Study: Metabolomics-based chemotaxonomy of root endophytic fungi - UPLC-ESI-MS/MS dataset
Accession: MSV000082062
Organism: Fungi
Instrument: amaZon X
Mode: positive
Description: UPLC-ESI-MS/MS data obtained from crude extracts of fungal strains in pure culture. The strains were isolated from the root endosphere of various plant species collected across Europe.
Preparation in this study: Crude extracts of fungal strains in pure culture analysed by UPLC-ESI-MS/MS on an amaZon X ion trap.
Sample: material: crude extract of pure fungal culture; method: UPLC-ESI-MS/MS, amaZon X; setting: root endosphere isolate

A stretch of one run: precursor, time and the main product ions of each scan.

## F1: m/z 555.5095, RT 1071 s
mz: [552.7327,550.7744,539.3951,538.4602,537.8186,537.5405,537.2182,536.5079,534.9023,533.9858,533.5123,532.0864,531.7766,526.4565,521.5255,513.3043,512.2935,511.1167,508.1091,455.1009,379.1485,371.1913,370.1801,339.1097,327.1379,311.2162,271.0522,257.2254]
rel: [21,18,45,48,18,19,61,100,19,25,21,22,20,26,29,63,24,45,19,21,22,70,20,17,48,22,20,23]

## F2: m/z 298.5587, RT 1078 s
mz: [279.0392,273.8265,271.1665,268.3033,265.2405,263.2090,261.0532,257.0097,256.2453,255.8370,253.0917,252.1626,251.2822,251.0214,242.0813,241.2414,217.8121,213.0842,206.9907,200.9593,200.0222,198.0900,192.0526,186.2125,186.0215,185.1470]
rel: [89,28,49,42,25,32,19,43,50,20,33,100,20,40,88,35,48,23,25,19,30,30,31,38,19,40]

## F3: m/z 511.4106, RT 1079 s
mz: [509.4266,506.4281,502.3398,501.1508,498.1786,496.3282,495.3318,494.4712,493.4837,493.2181,492.2767,490.5806,489.1414,488.6576,467.0948,448.9617,433.1454,431.1755,405.1569,385.3543,356.9644,328.1030,327.1495,322.0253,292.1475,283.1207,271.1160,226.9765]
rel: [30,33,32,39,26,41,100,30,27,48,34,31,30,34,47,30,34,53,52,24,27,27,79,35,30,27,29,62]

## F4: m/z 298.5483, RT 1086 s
mz: [295.3110,284.2397,282.7173,282.1453,281.1446,280.0778,279.7405,279.1868,274.2404,263.1428,261.2734,261.0527,256.2088,253.0980,241.1785,233.1781,227.2405,226.8651,225.2099,201.8971,199.9577,177.2075,158.0841,135.1778,134.0532,124.9278]
rel: [18,13,16,9,9,55,22,100,15,29,45,9,17,55,21,14,34,10,13,29,8,13,14,13,23,28]

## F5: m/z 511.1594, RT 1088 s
mz: [509.3608,508.1555,495.3478,495.1797,494.2693,493.4273,492.9504,492.3178,484.2134,474.6609,473.5035,469.1920,465.0840,450.3219,444.8378,433.2086,432.0596,431.2648,385.8976,377.0981,369.6679,343.1071,341.2144,327.1461,311.2651,283.2267,267.1156,169.0168]
rel: [23,25,42,23,16,68,14,31,16,46,14,28,15,16,32,35,17,47,15,14,19,21,17,100,32,15,20,26]

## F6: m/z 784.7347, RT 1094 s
mz: [774.4283,767.3600,764.8604,764.3914,763.4636,761.7351,746.5221,743.7661,741.8197,741.3032,739.5852,738.1155,736.8772,736.6526,728.7200,724.9910,719.9638,713.1229,701.1848,700.4523,685.1323,667.0844,657.6174,559.6863,523.2953,357.0846,327.6826,246.2719]
rel: [100,47,72,81,47,95,41,53,51,51,63,41,48,84,39,46,38,47,42,51,68,39,51,51,78,40,69,38]

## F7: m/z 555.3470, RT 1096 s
mz: [553.7272,552.9479,538.9595,537.4274,536.5042,536.1226,534.8339,533.8168,533.2050,532.2799,531.6472,521.0140,520.8429,519.0145,514.4193,513.8484,513.4594,511.0496,510.0071,508.0777,507.6536,496.3983,371.2599,361.9906,303.0526,297.1471,266.1482,174.8029]
rel: [54,38,47,40,94,78,47,100,60,55,61,43,40,35,40,47,38,57,38,45,44,40,67,52,53,42,34,38]

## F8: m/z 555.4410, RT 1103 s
mz: [547.2018,544.6383,537.3514,536.5325,534.0542,532.6295,532.1915,524.0489,523.6488,512.9254,511.1051,510.2393,509.5940,509.1630,503.4243,496.0789,495.7473,492.2134,475.9905,455.2606,427.9869,421.1246,420.3660,371.1307,363.2712,347.3344,222.0800,181.9411]
rel: [42,51,58,59,46,37,42,40,36,100,71,65,72,39,35,45,46,35,33,79,35,33,35,90,45,33,41,37]

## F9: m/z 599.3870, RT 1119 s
mz: [582.1857,581.1772,579.6698,578.8779,578.1436,569.2490,564.1481,559.1674,557.9530,557.5599,557.2798,555.3983,555.1520,554.6013,553.6111,551.7683,539.3738,538.6287,537.2673,525.2826,518.2563,511.2281,507.0757,500.2348,498.6683,497.8062,496.4310,317.0041]
rel: [49,54,52,28,27,26,29,29,32,24,44,23,100,36,23,33,29,27,58,23,28,23,26,31,35,38,38,36]

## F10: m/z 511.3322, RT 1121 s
mz: [506.4828,504.5408,503.9161,502.6905,501.8934,496.6068,495.5557,495.3157,494.2253,493.1162,491.8973,491.1831,488.6991,487.4580,487.1678,486.2852,485.8866,483.0645,472.3539,467.1438,458.7096,436.9594,433.2252,427.0569,422.1161,413.2230,413.0222,411.1436]
rel: [73,41,88,37,54,39,39,34,98,50,75,56,73,42,52,40,37,37,37,100,55,36,41,35,47,40,59,56]

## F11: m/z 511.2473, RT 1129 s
mz: [497.0286,495.2340,493.8563,493.0416,492.4699,492.1426,490.6992,489.4622,486.8006,485.2094,484.2271,483.4031,482.0646,473.7430,472.9458,470.7078,467.0274,466.0974,452.9659,451.9290,448.8598,447.3344,413.2251,376.0530,309.1603,305.1442,265.9283,220.2721]
rel: [33,38,47,65,30,74,59,32,46,43,48,49,34,37,38,36,100,47,41,44,41,42,33,31,35,33,39,44]

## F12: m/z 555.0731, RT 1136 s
mz: [538.0405,536.2404,534.6494,532.5629,531.9764,531.3065,530.7777,528.0626,527.8011,523.0223,515.1853,513.1783,512.0797,511.2241,509.5793,507.2658,496.5246,493.1986,478.1781,472.8733,465.7094,460.0842,458.0533,456.2613,455.2565,441.4301,391.2102,362.9278]
rel: [31,72,29,41,38,28,57,33,64,30,27,26,30,71,45,51,46,51,28,32,32,26,37,26,82,36,34,100]

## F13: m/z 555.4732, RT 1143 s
mz: [549.6671,544.2916,537.1788,535.7092,534.2704,526.2604,521.5846,518.5214,513.0549,512.6890,511.2091,510.1785,509.7402,508.9594,506.2844,498.4228,495.5217,492.1567,468.8669,452.8665,381.1728,335.0228]
rel: [40,2,62,22,11,2,53,15,32,39,32,20,26,22,32,4,20,46,100,6,5,37]

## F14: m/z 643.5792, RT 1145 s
mz: [635.3671,628.7720,626.0036,625.2313,624.5223,621.5838,620.7741,620.5854,617.4569,614.8972,608.9276,608.1471,605.1471,603.1407,602.3865,601.3977,598.6249,595.8970,584.6157,583.3668,581.5733,578.8344,575.6803,551.1154,522.6573,508.7088,259.1467,196.0218]
rel: [13,17,22,61,24,23,54,13,9,16,22,28,11,93,100,12,16,39,36,71,13,46,14,23,45,30,24,20]

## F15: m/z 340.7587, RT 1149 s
mz: [324.8029,323.1421,322.2595,321.2593,313.9594,313.0686,285.2298,284.0841,283.2321,275.9076,275.1159,271.2468,269.2740,265.2229,259.2965,247.1066,239.1674,231.1157,229.1960,218.1468,217.2110,205.1472,202.9959,175.2001,174.9637,161.0818,135.1393,109.0654]
rel: [28,52,23,52,19,35,29,21,68,18,50,22,47,39,28,21,20,32,35,18,65,18,100,25,24,43,29,23]

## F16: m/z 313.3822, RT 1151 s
mz: [295.7719,294.9613,291.8027,285.3351,269.9592,268.0831,267.1470,266.0828,263.8653,262.9104,258.1798,257.1119,255.0218,254.0451,253.2085,241.0696,238.9588,235.0623,229.0852,227.1314,215.1442,187.0521,176.0843,173.1769,159.0218,137.1162,109.1031,101.0533]
rel: [54,19,28,20,15,12,26,8,23,74,20,64,13,73,13,100,43,63,57,97,14,9,33,9,42,41,40,77]

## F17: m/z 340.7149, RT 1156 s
mz: [338.7094,322.9668,321.0217,314.0622,312.3149,311.2235,305.0893,299.0842,294.9620,293.7798,283.1967,269.1556,265.2242,247.1920,246.1161,244.1160,243.0877,217.1612,215.0567,190.2180,189.0511,187.1325,177.1482,175.0739,163.0807,148.9391,146.8656,122.1159]
rel: [37,49,42,49,32,49,61,30,29,100,47,44,65,42,28,28,44,37,30,30,30,38,72,44,44,35,39,26]

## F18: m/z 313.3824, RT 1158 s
mz: [311.7202,308.7092,297.1689,296.2188,295.2949,294.9280,277.0214,269.0218,267.0829,263.1661,257.1316,253.2328,252.9909,238.9522,227.2226,210.8969,200.8339,197.0845,161.0221,146.9905,144.9905,139.1157,137.0356,133.1471,129.0217,125.0220,109.1148,105.9905]
rel: [26,77,24,41,73,28,20,46,100,55,48,39,30,88,97,51,20,28,25,31,18,66,47,40,20,30,16,30]
